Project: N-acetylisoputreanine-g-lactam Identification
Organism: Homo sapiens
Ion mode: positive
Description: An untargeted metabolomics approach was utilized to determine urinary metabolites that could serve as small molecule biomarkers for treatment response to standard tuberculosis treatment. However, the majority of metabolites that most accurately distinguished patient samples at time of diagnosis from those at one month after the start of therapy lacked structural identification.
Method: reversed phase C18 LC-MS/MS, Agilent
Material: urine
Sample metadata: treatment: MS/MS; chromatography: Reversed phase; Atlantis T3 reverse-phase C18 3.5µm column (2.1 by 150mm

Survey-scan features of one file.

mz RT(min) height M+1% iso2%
163.046 9.89 2.1e3 - -
129.101 9.90 1.5e3 - -
84.089 9.91 1.4e3 - -
146.083 9.93 1.9e3 - -
118.015 9.94 1.8e3 - -
136.054 9.95 2.7e3 - -
139.052 9.95 1.9e3 - -
123.063 9.96 2.3e3 - -
153.070 9.96 1.6e3 - -
97.043 9.96 1.5e3 - -
105.040 9.97 2.1e3 - -
89.064 9.97 1.5e3 - -
144.101 9.98 2.2e3 - -
136.058 9.99 2.5e3 - -
99.091 9.99 1.8e3 - -
212.969 9.99 1.4e3 - -
181.074 10.00 1.7e3 - -
138.062 10.00 1.6e3 - -
207.116 10.01 1.4e3 - -
127.040 10.03 3.0e3 - -
145.048 10.04 2.9e3 - -
201.159 10.04 2.4e3 - -
145.084 10.04 1.8e3 - -
130.086 10.05 2.0e3 - -
219.208 10.07 1.9e3 - -
110.030 10.07 1.6e3 - -
113.060 10.07 1.6e3 - -
110.059 10.07 1.5e3 - -
207.112 10.08 1.7e3 - -
107.025 10.10 2.0e3 - -
84.089 10.11 1.8e3 - -
159.067 10.12 2.6e3 - -
163.042 10.14 2.0e3 - -
131.071 10.14 1.5e3 - -
127.041 10.15 2.9e3 - -
90.056 10.15 1.4e3 - -
144.097 10.17 2.2e3 - -
143.058 10.18 2.3e3 - -
111.058 10.19 1.4e3 - -
96.049 10.20 1.4e3 - -
130.093 10.21 2.3e3 - -
98.061 10.21 1.6e3 - -
84.035 10.21 1.6e3 - -
127.078 10.21 1.5e3 - -
181.077 10.22 1.5e3 - -
102.106 10.24 2.5e3 - -
105.038 10.25 1.8e3 - -
96.045 10.25 1.6e3 - -
146.976 10.25 1.4e3 - -
57.070 10.26 1.6e3 - -
110.030 10.27 1.6e3 - -
130.090 10.29 2.2e3 - -
89.061 10.29 1.4e3 - -
99.048 10.29 1.3e3 - -
123.060 10.30 2.3e3 - -
181.072 10.32 1.6e3 - -
117.069 10.34 2.4e3 - -
183.149 10.34 1.8e3 - -
146.083 10.35 2.1e3 - -
145.054 10.36 2.6e3 - -
144.995 10.36 2.6e3 - -
163.045 10.36 2.4e3 - -
146.977 10.36 1.3e3 - -
201.161 10.37 2.3e3 - -
113.063 10.37 1.6e3 - -
133.103 10.38 1.9e3 - -
111.055 10.41 1.4e3 - -
227.151 10.41 1.3e3 - -
159.067 10.42 2.1e3 - -
100.324 10.43 1.7e3 - -
212.965 10.43 1.4e3 - -
176.993 10.43 1.3e3 - -
61.247 10.43 1.3e3 - -
116.107 10.45 2.3e3 - -
87.092 10.45 1.4e3 - -
202.052 10.45 1.3e3 - -
144.101 10.46 2.1e3 - -
105.039 10.46 2.0e3 - -
131.983 10.46 1.3e3 - -
61.168 10.47 2.6e3 - -
181.071 10.47 1.5e3 - -
134.099 10.48 2.6e3 - -
110.046 10.49 1.5e3 - -
118.016 10.50 1.6e3 - -
89.062 10.50 1.6e3 - -
183.149 10.51 1.7e3 - -
123.064 10.52 2.0e3 - -
160.097 10.52 1.4e3 - -
189.053 10.55 1.6e3 - -
168.069 10.55 1.5e3 - -
73.065 10.56 1.7e3 - -
107.026 10.56 1.6e3 - -
61.249 10.56 1.3e3 - -
158.978 10.57 1.4e3 - -
139.052 10.58 1.8e3 - -
111.057 10.59 1.4e3 - -
201.162 10.60 1.8e3 - -
134.099 10.61 2.4e3 - -
219.209 10.62 1.7e3 - -
129.103 10.62 1.6e3 - -
131.072 10.62 1.6e3 - -
158.974 10.62 1.3e3 - -
102.105 10.63 2.6e3 - -
153.070 10.63 1.7e3 - -
160.094 10.63 1.4e3 - -
110.030 10.66 2.1e3 - -
97.041 10.68 1.6e3 - -
133.106 10.68 1.5e3 - -
143.059 10.69 2.6e3 - -
163.043 10.69 2.1e3 - -
61.248 10.69 1.4e3 - -
207.112 10.70 1.4e3 - -
111.055 10.72 1.3e3 - -
207.115 10.73 1.5e3 - -
97.042 10.76 1.7e3 - -
105.039 10.77 2.7e3 - -
144.103 10.77 1.9e3 - -
84.040 10.77 1.6e3 - -
153.068 10.78 1.5e3 - -
61.225 10.78 1.4e3 - -
116.111 10.80 2.3e3 - -
110.047 10.80 1.6e3 - -
99.088 10.82 1.6e3 - -
153.073 10.82 1.3e3 - -
98.063 10.83 1.8e3 - -
127.043 10.84 3.0e3 - -
136.057 10.84 2.6e3 - -
146.085 10.84 1.7e3 - -
152.096 10.84 1.5e3 - -
129.058 10.86 2.9e3 - -
107.024 10.87 1.9e3 - -
207.113 10.87 1.5e3 - -
144.100 10.88 2.0e3 - -
189.051 10.89 1.6e3 - -
138.060 10.89 1.6e3 - -
100.934 10.90 1.6e3 - -
158.974 10.90 1.5e3 - -
133.101 10.90 1.5e3 - -
159.069 10.92 2.0e3 - -
158.977 10.92 1.6e3 - -
133.105 10.92 1.6e3 - -
110.057 10.92 1.4e3 - -
227.142 10.92 1.4e3 - -
127.040 10.94 3.0e3 - -
61.227 10.94 1.6e3 - -
152.092 10.97 1.8e3 - -
99.091 10.97 1.8e3 - -
189.054 10.97 1.7e3 - -
129.105 10.98 1.6e3 - -
201.160 11.00 2.1e3 - -
181.070 11.00 1.7e3 - -
143.060 11.01 2.3e3 - -
160.096 11.01 1.3e3 - -
123.062 11.03 2.6e3 - -
183.149 11.03 1.8e3 - -
107.027 11.03 1.7e3 - -
102.103 11.05 2.2e3 - -
145.053 11.07 2.6e3 - -
144.102 11.07 2.3e3 - -
158.980 11.07 1.4e3 - -
111.058 11.09 1.5e3 - -
127.046 11.10 2.8e3 - -
159.069 11.10 2.0e3 - -
118.016 11.12 1.8e3 - -
146.976 11.14 1.5e3 - -
116.108 11.15 2.3e3 - -
163.044 11.17 2.3e3 - -
111.055 11.17 1.5e3 - -
136.055 11.19 2.5e3 - -
181.072 11.20 1.8e3 - -
131.077 11.20 1.5e3 - -
113.061 11.21 1.8e3 - -
173.990 11.22 1.4e3 - -
130.118 11.22 1.4e3 - -
111.058 11.23 1.5e3 - -
129.058 11.24 2.7e3 - -
134.097 11.24 2.2e3 - -
144.098 11.27 2.0e3 - -
189.053 11.27 1.9e3 - -
146.079 11.29 1.8e3 - -
102.101 11.31 2.2e3 - -
129.101 11.31 1.6e3 - -
113.059 11.31 1.4e3 - -
101.202 11.31 1.3e3 - -
136.059 11.32 2.1e3 - -
152.093 11.32 1.6e3 - -
181.076 11.34 1.6e3 - -
123.062 11.36 2.1e3 - -
145.047 11.39 2.0e3 - -
98.062 11.39 1.9e3 - -
158.976 11.40 1.4e3 - -
227.145 11.41 1.4e3 - -
143.061 11.42 2.0e3 - -
153.071 11.42 1.7e3 - -
97.040 11.44 1.5e3 - -
127.044 11.45 2.8e3 - -
101.061 11.45 2.6e3 - -
113.061 11.45 1.7e3 - -
102.105 11.46 2.4e3 - -
146.083 11.46 1.9e3 - -
131.073 11.46 1.3e3 - -
138.063 11.48 1.7e3 - -
152.094 11.48 1.6e3 - -
143.057 11.49 2.2e3 - -
152.090 11.49 1.5e3 - -
116.108 11.50 2.2e3 - -
189.054 11.50 1.9e3 - -
126.052 11.52 1.3e3 - -
145.050 11.53 2.6e3 - -
105.037 11.53 2.4e3 - -
136.055 11.53 2.3e3 - -
107.026 11.53 1.9e3 - -
133.101 11.53 1.7e3 - -
212.968 11.54 1.6e3 - -
78.066 11.55 1.6e3 - -
129.104 11.55 1.5e3 - -
144.099 11.58 1.8e3 - -
181.071 11.58 1.5e3 - -
227.126 11.58 1.4e3 - -
131.983 11.58 1.4e3 - -
163.044 11.59 2.3e3 - -
86.063 11.59 2.0e3 - -
100.933 11.61 1.5e3 - -
133.106 11.61 1.4e3 - -
107.024 11.62 1.8e3 - -
160.139 11.64 1.3e3 - -
105.038 11.65 2.1e3 - -
130.091 11.65 1.9e3 - -
140.070 11.65 1.5e3 - -
123.061 11.66 2.1e3 - -
205.026 11.67 3.0e3 - -
181.075 11.67 1.6e3 - -
96.046 11.67 1.4e3 - -
118.016 11.69 1.5e3 - -
97.046 11.69 1.4e3 - -
207.114 11.69 1.3e3 - -
145.049 11.70 2.2e3 - -
158.976 11.70 1.6e3 - -
159.068 11.71 2.2e3 - -
144.097 11.71 2.0e3 - -
100.297 11.71 1.9e3 - -
127.041 11.72 2.9e3 - -
152.093 11.74 1.5e3 - -
99.091 11.76 1.8e3 - -
146.080 11.76 1.5e3 - -
227.145 11.76 1.3e3 - -
207.111 11.81 1.3e3 - -
195.116 11.84 1.4e3 - -
183.086 11.85 1.4e3 - -
100.935 11.86 1.5e3 - -
153.073 11.87 1.6e3 - -
160.096 11.87 1.3e3 - -
117.067 11.89 2.7e3 - -
212.965 11.89 1.5e3 - -
89.064 11.92 1.5e3 - -
100.322 11.95 1.8e3 - -
163.048 11.96 1.8e3 - -
138.060 11.96 1.4e3 - -
146.082 11.97 1.8e3 - -
131.074 11.98 1.5e3 - -
100.936 11.98 1.3e3 - -
166.065 11.98 1.3e3 - -
101.062 12.00 2.7e3 - -
219.211 12.01 1.5e3 - -
129.056 12.02 2.9e3 - -
152.098 12.03 1.6e3 - -
212.969 12.06 1.6e3 - -
110.031 12.06 1.4e3 - -
146.081 12.07 1.8e3 - -
134.099 12.08 2.4e3 - -
102.109 12.08 2.4e3 - -
139.051 12.10 1.9e3 - -
181.072 12.10 1.7e3 - -
158.976 12.10 1.7e3 - -
117.959 12.11 2.7e3 - -
163.045 12.11 1.6e3 - -
100.933 12.11 1.4e3 - -
145.050 12.12 2.8e3 - -
105.041 12.12 1.8e3 - -
133.107 12.12 1.6e3 - -
143.056 12.13 1.9e3 - -
110.045 12.14 1.5e3 - -
141.098 12.14 1.3e3 - -
127.042 12.15 2.5e3 - -
227.127 12.15 1.4e3 - -
129.102 12.17 1.8e3 - -
103.041 12.17 1.3e3 - -
181.078 12.18 1.5e3 - -
127.046 12.19 2.8e3 - -
102.105 12.19 2.2e3 - -
99.090 12.19 1.8e3 - -
201.162 12.19 1.7e3 - -
113.060 12.21 1.8e3 - -
144.098 12.21 1.6e3 - -
139.055 12.21 1.5e3 - -
152.093 12.22 1.7e3 - -
183.145 12.22 1.5e3 - -
158.977 12.24 1.5e3 - -
145.055 12.26 2.3e3 - -
144.102 12.26 2.1e3 - -
100.933 12.26 1.6e3 - -
100.297 12.27 1.8e3 - -
176.993 12.29 1.3e3 - -
102.108 12.32 2.2e3 - -
133.104 12.32 1.6e3 - -
131.074 12.33 1.7e3 - -
99.091 12.34 1.6e3 - -
181.072 12.34 1.5e3 - -
116.109 12.35 2.1e3 - -
105.042 12.36 1.8e3 - -
138.063 12.38 1.5e3 - -
100.297 12.39 2.0e3 - -
105.038 12.41 2.1e3 - -
145.048 12.43 2.2e3 - -
158.974 12.43 1.5e3 - -
110.044 12.43 1.5e3 - -
219.209 12.44 1.7e3 - -
138.061 12.44 1.3e3 - -
139.054 12.45 1.7e3 - -
97.044 12.45 1.4e3 - -
107.028 12.48 2.0e3 - -
207.114 12.48 1.6e3 - -
116.110 12.49 2.0e3 - -
61.225 12.49 1.5e3 - -
130.089 12.50 2.4e3 - -
143.059 12.50 2.1e3 - -
181.071 12.50 1.5e3 - -
102.055 12.52 2.3e3 - -
102.105 12.53 2.2e3 - -
105.040 12.53 1.7e3 - -
212.966 12.54 1.5e3 - -
159.068 12.56 2.3e3 - -
136.056 12.57 2.7e3 - -
144.100 12.58 1.8e3 - -
163.045 12.59 1.9e3 - -
189.055 12.59 1.4e3 - -
153.073 12.60 1.5e3 - -
111.057 12.60 1.4e3 - -
127.047 12.62 2.3e3 - -
181.075 12.62 1.7e3 - -
143.063 12.65 1.9e3 - -
153.068 12.65 1.5e3 - -
87.047 12.66 1.4e3 - -
123.062 12.67 2.6e3 - -
139.050 12.67 1.7e3 - -
181.071 12.67 1.3e3 - -
100.933 12.68 1.8e3 - -
130.092 12.70 2.2e3 - -
107.027 12.70 1.9e3 - -
139.054 12.72 1.6e3 - -
189.055 12.72 1.5e3 - -
219.208 12.72 1.5e3 - -
195.119 12.75 1.4e3 - -
100.297 12.76 1.9e3 - -
160.096 12.76 1.5e3 - -
131.070 12.77 1.3e3 - -
61.169 12.78 2.6e3 - -
102.107 12.78 2.2e3 - -
143.057 12.78 1.9e3 - -
201.161 12.78 1.9e3 - -
110.051 12.78 1.6e3 - -
138.062 12.78 1.4e3 - -
145.048 12.79 2.8e3 - -
153.069 12.79 1.9e3 - -
129.057 12.80 2.7e3 - -
153.074 12.83 1.4e3 - -
134.099 12.85 2.2e3 - -
123.061 12.86 2.5e3 - -
130.085 12.86 1.9e3 - -
152.096 12.86 1.9e3 - -
143.061 12.87 1.8e3 - -
181.074 12.87 1.7e3 - -
113.062 12.88 1.5e3 - -
105.040 12.89 1.9e3 - -
127.043 12.90 2.4e3 - -
102.108 12.90 2.2e3 - -
145.053 12.91 2.3e3 - -
207.115 12.93 1.5e3 - -
97.042 12.93 1.5e3 - -
146.082 12.94 1.8e3 - -
153.069 12.94 1.7e3 - -
118.015 12.94 1.6e3 - -
183.087 12.94 1.4e3 - -
116.107 12.95 2.1e3 - -
152.098 12.95 2.0e3 - -
100.298 12.96 1.9e3 - -
90.054 12.97 1.3e3 - -
129.057 12.98 3.0e3 - -
163.043 12.98 2.1e3 - -
107.024 13.03 1.7e3 - -
138.060 13.03 1.5e3 - -
133.104 13.04 1.6e3 - -
102.109 13.05 2.5e3 - -
127.040 13.05 2.3e3 - -
84.089 13.05 2.2e3 - -
73.065 13.06 1.8e3 - -
89.062 13.06 1.7e3 - -
212.968 13.06 1.5e3 - -
136.056 13.07 2.7e3 - -
158.976 13.08 1.8e3 - -
